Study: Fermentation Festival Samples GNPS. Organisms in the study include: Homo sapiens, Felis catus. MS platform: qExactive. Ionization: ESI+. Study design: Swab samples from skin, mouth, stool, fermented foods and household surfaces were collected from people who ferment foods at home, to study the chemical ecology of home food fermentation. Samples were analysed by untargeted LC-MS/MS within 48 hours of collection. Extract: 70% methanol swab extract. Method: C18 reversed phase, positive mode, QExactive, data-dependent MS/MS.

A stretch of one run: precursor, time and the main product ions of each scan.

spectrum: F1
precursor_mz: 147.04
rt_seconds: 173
x: [119.0492, 119.0856, 147.0438]
rel_int: [0.849, 0.036, 1.000]

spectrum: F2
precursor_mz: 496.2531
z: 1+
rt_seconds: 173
x: [107.0494, 121.0647, 133.0647, 147.0802, 161.0958, 187.1115, 281.1530]
rel_int: [1.000, 0.030, 0.207, 0.104, 0.052, 0.289, 0.102]

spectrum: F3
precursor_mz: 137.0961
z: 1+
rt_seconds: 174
x: [106.0101, 107.0857, 109.0650, 109.1013, 117.0698, 119.0492, 119.0855, 122.0362, 137.0959]
rel_int: [0.018, 0.015, 0.119, 0.379, 0.027, 0.027, 0.334, 0.072, 1.000]

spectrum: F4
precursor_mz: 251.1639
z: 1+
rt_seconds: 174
x: [105.0701, 107.0857, 109.0650, 109.1015, 119.0858, 121.1012, 123.0806, 131.0856, 133.1011, 135.0802, 137.0961, 145.1012, 147.1163, 149.0957, 163.1114, 173.0959, 175.1119, 187.1482, 191.1064, 233.1168, 233.1534, 251.1618]
rel_int: [0.233, 0.210, 0.226, 0.158, 0.240, 0.186, 0.230, 0.174, 0.276, 0.176, 0.213, 0.233, 0.175, 0.158, 0.222, 0.141, 0.182, 0.140, 0.156, 0.151, 0.381, 1.000]

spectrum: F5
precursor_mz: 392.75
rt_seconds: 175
x: [102.0679, 120.0809, 124.0807, 131.0700, 133.0859, 149.0232, 150.0266, 167.0333, 168.0372, 177.1121, 181.0494]
rel_int: [0.186, 0.034, 0.138, 0.031, 0.742, 1.000, 0.514, 0.051, 0.031, 0.119, 0.068]

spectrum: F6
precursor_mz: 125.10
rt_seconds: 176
x: [105.0703, 107.0494, 107.0858, 109.0652, 125.0961]
rel_int: [0.028, 0.017, 0.294, 0.023, 1.000]

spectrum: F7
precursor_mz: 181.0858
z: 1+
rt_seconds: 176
x: [105.0338, 121.1013, 123.0441, 135.0802, 153.0543, 163.0749, 163.1112, 171.0648]
rel_int: [1.000, 0.078, 0.374, 0.045, 0.033, 0.049, 0.037, 0.107]

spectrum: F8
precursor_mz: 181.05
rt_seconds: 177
x: [105.0338, 107.0493, 107.0858, 110.0365, 121.0649, 121.1012, 123.0441, 125.0597, 135.0805, 142.0260, 153.0544, 163.0751, 171.0649, 181.0493]
rel_int: [0.571, 0.021, 0.021, 0.024, 0.017, 0.031, 0.216, 0.025, 0.034, 0.035, 0.035, 0.036, 0.115, 1.000]

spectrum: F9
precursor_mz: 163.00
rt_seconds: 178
x: [105.0337, 116.9663, 131.0490, 139.9820]
rel_int: [0.126, 0.265, 0.033, 1.000]

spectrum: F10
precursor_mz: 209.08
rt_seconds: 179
x: [105.0338, 107.0857, 109.1014, 111.0442, 111.0806, 121.0648, 121.1013, 123.0805, 133.1011, 135.1167, 145.1009, 149.0595, 149.0959, 151.1116, 153.0908, 153.1271, 163.0387, 163.1115, 173.1322, 177.0544, 191.1064, 191.1427]
rel_int: [0.230, 0.224, 0.266, 0.246, 0.214, 0.171, 0.199, 0.143, 0.273, 0.194, 0.180, 0.312, 0.121, 0.181, 0.351, 0.140, 1.000, 0.241, 0.156, 0.136, 0.139, 0.183]

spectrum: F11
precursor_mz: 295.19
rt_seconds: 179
x: [107.0858, 109.0650, 109.1014, 119.0857, 121.1012, 123.0804, 125.0599, 125.0959, 133.1010, 135.0803, 137.0957, 149.0959, 149.1322, 153.0908, 159.1166, 167.1429, 175.1116, 193.1219, 209.1169, 211.1323, 277.1795, 295.1865]
rel_int: [0.487, 0.331, 0.219, 0.242, 0.250, 0.286, 0.290, 0.236, 0.253, 0.531, 0.260, 0.199, 0.434, 1.000, 0.231, 0.248, 0.193, 0.460, 0.336, 0.320, 0.222, 0.421]

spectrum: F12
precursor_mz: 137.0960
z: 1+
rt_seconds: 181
x: [107.0857, 109.0651, 109.1014, 117.0704, 119.0857, 122.0361, 122.0727, 137.0960]
rel_int: [0.039, 0.128, 0.503, 0.024, 0.316, 0.049, 0.026, 1.000]

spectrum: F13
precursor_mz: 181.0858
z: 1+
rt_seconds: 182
x: [105.0337, 107.0857, 121.0650, 121.1012, 123.0441, 123.0803, 135.0803, 135.1165, 139.9819, 145.1009, 163.0388, 163.0751, 163.1114, 171.0649, 181.0855]
rel_int: [1.000, 0.074, 0.055, 0.154, 0.805, 0.040, 0.172, 0.057, 0.060, 0.036, 0.072, 0.109, 0.097, 0.052, 0.103]

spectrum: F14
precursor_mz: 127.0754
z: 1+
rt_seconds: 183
x: [109.0287, 109.0650, 109.1014, 127.0753]
rel_int: [0.091, 0.417, 1.000, 0.829]

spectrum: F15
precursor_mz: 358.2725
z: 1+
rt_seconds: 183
x: [146.1174, 160.1330, 167.1428, 171.1489, 183.1017, 185.1645, 199.1437, 213.1592, 245.1860, 259.2011, 287.1625, 305.1734, 323.1852]
rel_int: [0.225, 0.801, 0.043, 1.000, 0.042, 0.344, 0.152, 0.059, 0.039, 0.110, 0.044, 0.064, 0.040]

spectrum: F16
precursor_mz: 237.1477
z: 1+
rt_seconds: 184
x: [105.0700, 107.0860, 109.0650, 109.1015, 119.0856, 121.0651, 121.1012, 123.0805, 127.1117, 131.0854, 133.1009, 137.0596, 139.0752, 149.0960, 151.0752, 152.0468, 159.1166, 173.1320, 191.1430, 219.1376, 222.0520, 237.1474]
rel_int: [0.190, 0.274, 0.308, 0.207, 0.188, 0.207, 0.269, 0.285, 0.189, 0.225, 0.242, 0.210, 1.000, 0.347, 0.670, 0.196, 0.221, 0.271, 0.260, 0.698, 0.354, 0.952]

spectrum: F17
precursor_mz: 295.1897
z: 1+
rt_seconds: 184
x: [107.0858, 109.0652, 109.1015, 121.1014, 123.0805, 125.0596, 125.0962, 127.0752, 127.1118, 133.1012, 149.0956, 149.1323, 153.0912, 163.1113, 167.1065, 167.1428, 191.1064, 195.1017, 209.1169, 259.1692, 277.1792, 295.1864]
rel_int: [0.360, 0.206, 0.263, 0.345, 0.213, 0.367, 0.262, 0.180, 0.363, 0.220, 0.218, 0.489, 0.206, 0.198, 0.230, 0.293, 0.336, 0.214, 1.000, 0.319, 0.328, 0.605]

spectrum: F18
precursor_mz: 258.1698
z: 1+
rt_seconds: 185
x: [104.0709, 109.1015, 113.0599, 119.0857, 137.0233, 137.0960, 138.0267, 155.1065, 181.1224, 184.0964, 222.1482, 240.1591]
rel_int: [0.227, 0.156, 0.040, 0.132, 0.032, 0.226, 0.030, 1.000, 0.067, 0.046, 0.087, 0.078]

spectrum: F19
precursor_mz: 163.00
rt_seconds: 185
x: [105.0337, 116.9663, 117.0336, 131.0491, 135.0439, 139.9820, 145.0282]
rel_int: [0.031, 0.245, 0.039, 0.055, 0.115, 1.000, 0.085]

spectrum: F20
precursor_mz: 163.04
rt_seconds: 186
x: [116.9663, 117.0337, 131.0491, 135.0440, 139.9820, 145.0282, 163.0388]
rel_int: [0.260, 0.034, 0.041, 0.097, 1.000, 0.082, 0.204]

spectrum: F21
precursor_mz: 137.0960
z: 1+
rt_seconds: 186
x: [107.0857, 109.0650, 109.1014, 117.0700, 119.0856, 122.0364, 122.0727, 137.0960]
rel_int: [0.036, 0.129, 0.505, 0.031, 0.390, 0.060, 0.024, 1.000]

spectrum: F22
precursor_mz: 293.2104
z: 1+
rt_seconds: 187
x: [101.0600, 105.0702, 107.0856, 109.0650, 109.1016, 119.0855, 121.1013, 123.0804, 125.0959, 127.1117, 133.1013, 135.0803, 147.1167, 149.0958, 151.1115, 159.1165, 165.1271, 189.1275, 229.0742, 247.0846, 275.1634, 275.1998]
rel_int: [0.944, 0.568, 0.933, 0.451, 0.437, 0.625, 0.536, 0.904, 0.829, 0.534, 0.717, 0.706, 0.533, 1.000, 0.618, 0.433, 0.488, 0.503, 0.435, 0.582, 0.395, 0.740]

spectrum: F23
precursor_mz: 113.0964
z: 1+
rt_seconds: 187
x: [104.2845, 111.3208, 113.0963]
rel_int: [0.038, 0.040, 1.000]

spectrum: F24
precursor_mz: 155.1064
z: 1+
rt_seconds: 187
x: [101.0599, 107.0856, 109.0653, 109.1014, 111.0806, 113.0598, 113.0964, 113.9638, 119.0856, 127.1117, 131.9742, 137.0959, 140.0466, 155.1064]
rel_int: [0.058, 0.032, 0.054, 1.000, 0.035, 0.135, 0.030, 0.175, 0.250, 0.195, 0.030, 0.349, 0.078, 0.263]

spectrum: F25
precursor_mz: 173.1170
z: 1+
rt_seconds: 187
x: [101.0599, 105.0701, 109.0654, 109.1014, 113.0601, 113.0962, 117.0700, 119.0856, 122.0196, 123.0807, 127.0753, 127.1118, 131.0854, 132.0034, 137.0960, 143.0847, 145.0647, 145.1010, 150.0140, 155.1065, 158.1093]
rel_int: [0.085, 0.040, 0.068, 1.000, 0.161, 0.553, 0.071, 0.561, 0.092, 0.032, 0.041, 0.094, 0.625, 0.083, 0.838, 0.041, 0.105, 0.326, 0.217, 0.904, 0.155]

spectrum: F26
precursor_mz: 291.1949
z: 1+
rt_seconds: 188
x: [105.0703, 107.0856, 109.0651, 109.1015, 119.0858, 123.0442, 123.0804, 131.0856, 133.1014, 135.0803, 137.0960, 139.0387, 145.1011, 147.0436, 147.1166, 149.0958, 163.1116, 205.1216, 215.1429, 268.0725, 273.1844, 291.1941]
rel_int: [0.293, 0.372, 0.444, 0.380, 0.397, 0.584, 0.314, 0.291, 0.402, 0.553, 0.418, 1.000, 0.515, 0.359, 0.833, 0.416, 0.443, 0.256, 0.401, 0.294, 0.523, 0.732]

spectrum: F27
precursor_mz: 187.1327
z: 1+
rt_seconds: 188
x: [105.0701, 107.0495, 107.0856, 109.1015, 111.0807, 113.0599, 123.1169, 133.0652, 133.1011, 141.0545, 141.1272, 145.0646, 151.1119, 159.0804, 169.1221, 187.1319]
rel_int: [0.070, 0.050, 0.065, 0.072, 0.065, 0.129, 1.000, 0.058, 0.334, 0.271, 0.069, 0.271, 0.087, 0.061, 0.051, 0.177]

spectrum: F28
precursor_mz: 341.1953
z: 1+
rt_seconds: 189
x: [107.0858, 109.0650, 109.1014, 111.0807, 119.0856, 123.0805, 125.0960, 127.1117, 133.1013, 135.0805, 137.0593, 137.0961, 139.0754, 149.0957, 151.1116, 153.0909, 165.0910, 167.0698, 221.1174, 287.1629, 305.1745, 341.1924]
rel_int: [0.329, 0.479, 0.319, 0.368, 0.257, 0.356, 0.295, 0.280, 0.244, 0.400, 0.361, 0.254, 0.240, 0.271, 0.243, 0.384, 0.243, 0.359, 0.242, 0.297, 0.462, 1.000]

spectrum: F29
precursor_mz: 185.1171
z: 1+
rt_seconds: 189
x: [101.0598, 105.0702, 107.0858, 111.0081, 111.1171, 121.1013, 131.0854, 139.0025, 139.1116, 149.0959, 185.1159]
rel_int: [0.038, 0.033, 0.136, 0.034, 0.144, 1.000, 0.084, 0.102, 0.475, 0.072, 0.034]

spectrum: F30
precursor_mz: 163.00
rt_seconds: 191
x: [105.0337, 116.9663, 117.0336, 135.0440, 139.9820, 145.0282]
rel_int: [0.035, 0.251, 0.044, 0.125, 1.000, 0.110]

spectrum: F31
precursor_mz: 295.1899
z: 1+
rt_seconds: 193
x: [107.0858, 119.0855, 120.0809, 121.1012, 123.0804, 125.0597, 125.0962, 127.1117, 135.1170, 145.1010, 149.0961, 153.0910, 155.1063, 163.1114, 167.1065, 181.1221, 191.1064, 209.1169, 249.1098, 259.1689, 277.1791, 295.1875]
rel_int: [0.088, 0.082, 0.204, 0.150, 0.094, 0.261, 0.081, 0.266, 0.069, 0.070, 0.084, 0.075, 0.123, 0.182, 0.097, 0.148, 0.260, 1.000, 0.124, 0.088, 0.126, 0.201]

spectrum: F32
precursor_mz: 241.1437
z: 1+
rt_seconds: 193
x: [105.0701, 107.0496, 107.0858, 109.0650, 121.0650, 121.1013, 123.0804, 131.0855, 135.0802, 135.1169, 137.0960, 149.0959, 159.0799, 163.1113, 167.1064, 177.0909, 181.1217, 194.9433, 195.1015, 195.1379, 217.9591, 223.1322]
rel_int: [0.170, 0.208, 0.243, 0.106, 0.145, 0.710, 0.097, 0.621, 0.108, 0.152, 0.102, 1.000, 0.218, 0.109, 0.146, 1.000, 0.170, 0.244, 0.252, 0.144, 0.096, 0.183]

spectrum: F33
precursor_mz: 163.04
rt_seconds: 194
x: [107.0493, 116.9663, 117.0336, 135.0440, 139.9820, 145.0283, 163.0388]
rel_int: [0.037, 0.141, 0.168, 0.367, 1.000, 0.323, 0.791]

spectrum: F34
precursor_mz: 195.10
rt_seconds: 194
x: [103.0544, 105.0698, 107.0494, 107.0858, 109.0650, 119.0856, 121.0648, 121.1012, 131.0854, 133.1013, 135.0803, 135.1167, 137.0962, 149.0959, 149.1324, 159.1168, 163.0384, 167.1060, 177.0907, 177.1267, 177.1634, 195.1010]
rel_int: [0.218, 0.214, 0.260, 0.408, 0.169, 0.117, 1.000, 0.444, 0.442, 0.162, 0.223, 0.357, 0.308, 0.967, 0.230, 0.177, 0.157, 0.155, 0.530, 0.248, 0.215, 0.615]

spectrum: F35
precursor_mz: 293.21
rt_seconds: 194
x: [105.0701, 107.0859, 109.0651, 109.1013, 119.0855, 121.1013, 123.0806, 125.0962, 127.1117, 133.1011, 137.0959, 145.1008, 147.1168, 149.0959, 151.1116, 163.1115, 165.1271, 189.1273, 207.1013, 275.1635, 275.2001, 293.2102]
rel_int: [0.493, 0.863, 0.396, 0.595, 0.520, 0.448, 0.666, 0.665, 0.422, 0.702, 0.666, 0.468, 0.668, 0.722, 0.683, 0.506, 0.405, 0.416, 0.406, 0.422, 1.000, 0.740]

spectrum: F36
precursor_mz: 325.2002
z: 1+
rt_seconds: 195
x: [107.0858, 109.0651, 113.0600, 119.0856, 121.0649, 121.1013, 123.0805, 125.0963, 127.1116, 133.1016, 135.0807, 149.0964, 151.1117, 153.0907, 161.0958, 163.1115, 165.0906, 179.1066, 271.1687, 289.1794, 307.1893, 325.1980]
rel_int: [0.184, 0.183, 0.114, 0.128, 0.102, 0.115, 0.238, 0.148, 0.105, 0.149, 0.148, 0.109, 0.112, 0.120, 0.126, 0.127, 0.105, 0.121, 0.123, 0.290, 0.196, 1.000]

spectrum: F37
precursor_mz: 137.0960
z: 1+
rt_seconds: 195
x: [107.0859, 109.0651, 109.1014, 117.0702, 119.0490, 119.0855, 122.0363, 137.0960]
rel_int: [0.042, 0.165, 0.356, 0.016, 0.022, 0.303, 0.055, 1.000]

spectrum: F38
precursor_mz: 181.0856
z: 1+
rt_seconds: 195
x: [107.0494, 107.0858, 111.0444, 111.9687, 117.0700, 121.0649, 121.1012, 123.0807, 125.0600, 135.0804, 135.1166, 139.0749, 139.9820, 145.1010, 153.0539, 163.0387, 163.0751, 163.1114, 171.0652, 181.0855]
rel_int: [0.088, 0.196, 0.035, 0.032, 0.060, 0.207, 0.151, 0.035, 0.038, 1.000, 0.117, 0.037, 0.080, 0.058, 0.037, 0.111, 0.552, 0.122, 0.081, 0.502]

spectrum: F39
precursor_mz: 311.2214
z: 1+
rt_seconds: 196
x: [105.0701, 107.0858, 109.1014, 119.0856, 121.1012, 123.0805, 125.0961, 127.1117, 133.1011, 135.1166, 147.1166, 149.0959, 155.1065, 165.1272, 175.1479, 189.1270, 193.1586, 207.1012, 225.1118, 275.2001, 293.1730, 293.2102]
rel_int: [0.529, 0.888, 0.432, 0.352, 0.380, 0.766, 0.948, 1.000, 0.406, 0.327, 0.421, 0.407, 0.634, 0.530, 0.591, 0.737, 0.700, 0.293, 0.523, 0.707, 0.309, 0.345]

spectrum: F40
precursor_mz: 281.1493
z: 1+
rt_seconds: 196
x: [127.1117, 207.1125, 217.0969, 235.1074, 263.1386, 281.1486]
rel_int: [0.038, 0.032, 0.092, 1.000, 0.257, 0.161]

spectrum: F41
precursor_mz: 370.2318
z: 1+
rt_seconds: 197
x: [123.0805, 125.0599, 138.0907, 146.1172, 153.0906, 160.1330, 183.1129, 195.1016, 197.1292, 213.1125, 299.1632, 317.1754, 335.1841, 370.2285]
rel_int: [0.040, 0.034, 0.032, 0.190, 0.192, 1.000, 0.755, 0.112, 0.154, 0.201, 0.071, 0.030, 0.081, 0.409]

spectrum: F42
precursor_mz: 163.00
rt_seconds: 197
x: [105.0338, 116.9663, 119.0493, 135.0439, 139.9820, 145.0648, 145.1010]
rel_int: [0.038, 0.229, 0.032, 0.036, 1.000, 0.036, 0.030]

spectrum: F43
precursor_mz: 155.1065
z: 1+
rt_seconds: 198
x: [101.0598, 109.1014, 113.0599, 113.9638, 119.0857, 123.0442, 127.1119, 137.0962, 137.1322, 140.0470, 155.1063]
rel_int: [0.099, 1.000, 0.120, 0.267, 0.301, 0.045, 0.232, 0.303, 0.036, 0.186, 0.230]

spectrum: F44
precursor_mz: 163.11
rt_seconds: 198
x: [105.0337, 116.9663, 119.0493, 139.9820, 145.0645, 163.1113]
rel_int: [0.041, 0.238, 0.038, 1.000, 0.031, 0.042]

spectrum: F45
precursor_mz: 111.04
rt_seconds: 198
x: [111.0443, 111.0806]
rel_int: [0.327, 1.000]

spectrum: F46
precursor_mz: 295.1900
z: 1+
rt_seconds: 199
x: [107.0858, 119.0855, 121.0648, 121.1013, 123.0806, 125.0597, 127.1117, 135.1166, 147.1163, 149.0960, 155.1064, 158.0527, 163.1114, 173.0957, 179.1061, 181.1221, 183.1376, 191.1063, 209.1169, 259.1689, 277.1792, 295.1877]
rel_int: [0.046, 0.040, 0.050, 0.118, 0.050, 0.227, 0.223, 0.050, 0.033, 0.039, 0.097, 0.033, 0.149, 0.056, 0.050, 0.155, 0.044, 0.227, 1.000, 0.045, 0.061, 0.067]

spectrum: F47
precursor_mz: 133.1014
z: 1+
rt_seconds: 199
x: [103.0544, 105.0702, 131.0856, 133.1011]
rel_int: [0.034, 1.000, 0.041, 0.961]

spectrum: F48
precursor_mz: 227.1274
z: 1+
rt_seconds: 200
x: [107.0858, 109.1014, 121.1013, 123.0441, 123.0805, 125.0963, 133.1012, 135.0803, 135.1167, 140.0467, 145.1011, 151.1115, 155.0701, 163.1115, 167.0701, 173.1322, 181.0493, 181.1218, 191.1429, 209.1175, 209.1536, 227.1270]
rel_int: [0.181, 0.247, 0.149, 0.198, 0.283, 0.197, 0.121, 0.097, 0.199, 1.000, 0.125, 0.185, 0.593, 0.303, 0.138, 0.117, 0.224, 0.087, 0.127, 0.086, 0.197, 0.448]

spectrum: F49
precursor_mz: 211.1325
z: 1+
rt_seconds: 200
x: [101.0601, 105.0338, 105.0701, 107.0858, 113.0599, 119.0856, 121.1011, 123.1170, 125.0961, 133.1011, 135.1166, 137.0959, 147.1167, 149.0596, 151.1115, 153.0910, 157.1011, 165.1270, 175.1117, 175.1480, 193.1222, 211.1323]
rel_int: [0.377, 0.570, 0.567, 0.590, 0.625, 0.482, 0.239, 0.264, 0.721, 1.000, 0.306, 0.307, 0.725, 0.860, 0.264, 0.250, 0.458, 0.247, 0.705, 0.385, 0.820, 0.372]

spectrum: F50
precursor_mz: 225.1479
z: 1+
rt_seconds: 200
x: [105.0703, 107.0858, 109.0652, 109.1014, 113.0000, 119.0493, 121.1012, 123.0805, 125.0963, 133.1012, 137.0593, 137.0962, 147.1168, 149.0959, 151.0390, 155.1065, 161.0957, 163.0754, 165.1275, 189.1270, 207.1378, 225.1473]
rel_int: [0.254, 0.502, 0.383, 0.230, 0.395, 0.791, 0.255, 0.297, 0.369, 0.272, 0.268, 0.247, 0.303, 0.418, 0.360, 0.305, 0.203, 0.546, 0.314, 0.249, 1.000, 0.430]

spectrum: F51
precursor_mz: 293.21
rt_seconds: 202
x: [105.0702, 107.0859, 109.1014, 119.0857, 121.1013, 123.0806, 125.0961, 127.1118, 133.1011, 135.1167, 137.0961, 145.1009, 147.1167, 149.0959, 151.1117, 155.1065, 165.1273, 175.1482, 189.1272, 193.1587, 275.2004, 293.2098]
rel_int: [0.531, 1.000, 0.267, 0.410, 0.290, 0.737, 0.593, 0.852, 0.352, 0.321, 0.276, 0.305, 0.393, 0.483, 0.389, 0.356, 0.276, 0.553, 0.523, 0.516, 0.591, 0.306]

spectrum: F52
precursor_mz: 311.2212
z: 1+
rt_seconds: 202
x: [105.0702, 107.0858, 109.1015, 119.0858, 121.1012, 123.0806, 125.0962, 127.0753, 127.1118, 133.1013, 135.1168, 147.1167, 149.0961, 151.1117, 155.1065, 165.1273, 175.1479, 189.1273, 193.1586, 211.1690, 275.2003, 293.2107]
rel_int: [0.509, 1.000, 0.386, 0.242, 0.223, 0.510, 0.868, 0.210, 0.765, 0.284, 0.274, 0.300, 0.246, 0.271, 0.553, 0.332, 0.715, 0.590, 0.942, 0.400, 0.444, 0.267]

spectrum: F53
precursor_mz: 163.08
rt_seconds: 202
x: [105.0338, 116.9664, 139.9820]
rel_int: [1.000, 0.040, 0.313]

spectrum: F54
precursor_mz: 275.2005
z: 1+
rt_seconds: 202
x: [105.0701, 107.0859, 109.1016, 119.0856, 121.1011, 131.0856, 133.1013, 135.1168, 137.1323, 145.1015, 147.1167, 159.1165, 161.1324, 169.1008, 171.1164, 173.1323, 177.1272, 187.1118, 189.1272, 201.1484, 257.1894, 275.2003]
rel_int: [0.311, 0.268, 0.146, 0.280, 0.139, 0.169, 0.435, 0.147, 0.135, 0.258, 0.407, 0.188, 0.149, 0.105, 0.172, 0.133, 0.126, 0.111, 0.811, 0.208, 0.178, 1.000]

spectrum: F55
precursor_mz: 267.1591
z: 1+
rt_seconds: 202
x: [107.0857, 109.0653, 109.1014, 111.0806, 119.0856, 121.1013, 125.0963, 127.1120, 133.0285, 133.1011, 147.1165, 151.1114, 163.1115, 181.1221, 189.1269, 191.1071, 203.1430, 209.1171, 231.1381, 249.1485, 249.1854, 267.1563]
rel_int: [0.382, 0.332, 0.360, 0.279, 0.306, 0.305, 0.300, 0.295, 0.422, 0.310, 0.304, 0.354, 0.506, 1.000, 0.333, 0.287, 0.283, 0.454, 0.501, 0.512, 0.269, 0.985]

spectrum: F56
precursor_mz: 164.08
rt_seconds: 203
x: [105.0338, 106.0371, 116.9663, 117.9663, 139.9821, 140.9819, 164.0786]
rel_int: [0.444, 1.000, 0.033, 0.031, 0.053, 0.186, 0.573]

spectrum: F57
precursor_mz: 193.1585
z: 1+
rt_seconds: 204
x: [105.0702, 107.0858, 109.0651, 109.1013, 119.0857, 121.1010, 123.0443, 123.0807, 123.1170, 133.0648, 133.1012, 135.1167, 137.0959, 147.0439, 147.1166, 151.0753, 151.1117, 161.0595, 169.9736, 175.1118, 175.1479, 193.1585]
rel_int: [0.188, 0.252, 0.044, 0.045, 0.220, 0.054, 0.050, 0.053, 0.060, 0.133, 0.497, 1.000, 0.070, 0.124, 0.171, 0.072, 0.041, 0.197, 0.038, 0.129, 0.491, 0.342]

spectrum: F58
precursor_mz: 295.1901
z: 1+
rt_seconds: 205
x: [107.0857, 119.0858, 121.0647, 121.1013, 123.0806, 125.0597, 127.1118, 133.1010, 135.1167, 145.1010, 147.1166, 149.0961, 149.1323, 155.1066, 163.1115, 179.1065, 181.1219, 191.1063, 209.1169, 259.1692, 277.1791, 295.1874]
rel_int: [0.092, 0.072, 0.067, 0.164, 0.073, 0.268, 0.216, 0.063, 0.091, 0.057, 0.062, 0.054, 0.055, 0.099, 0.182, 0.053, 0.151, 0.221, 1.000, 0.056, 0.088, 0.084]

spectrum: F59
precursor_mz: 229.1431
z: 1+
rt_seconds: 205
x: [105.0700, 107.0855, 109.0648, 109.1014, 113.0597, 119.0856, 121.1012, 123.1170, 127.0755, 129.0696, 133.1015, 147.1166, 151.1115, 155.1062, 157.1012, 165.1273, 173.1171, 175.1116, 183.1383, 193.1224, 211.1324, 229.1426]
rel_int: [0.137, 0.077, 0.046, 0.265, 0.039, 0.159, 0.112, 0.231, 0.033, 0.036, 0.076, 1.000, 0.037, 0.038, 0.180, 0.496, 0.041, 0.249, 0.062, 0.118, 0.082, 0.820]

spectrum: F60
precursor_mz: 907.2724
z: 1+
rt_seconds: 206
x: [107.0494, 121.0285, 121.0647, 199.0752, 211.0751, 215.0698, 255.0646, 265.0493, 329.0795, 331.0970, 341.0806, 345.0755, 346.0830, 347.0910, 359.0909, 361.1068, 435.1227]
rel_int: [0.244, 0.035, 0.042, 0.085, 0.057, 0.033, 0.304, 0.280, 0.047, 0.036, 0.104, 0.031, 0.049, 0.229, 1.000, 0.054, 0.041]
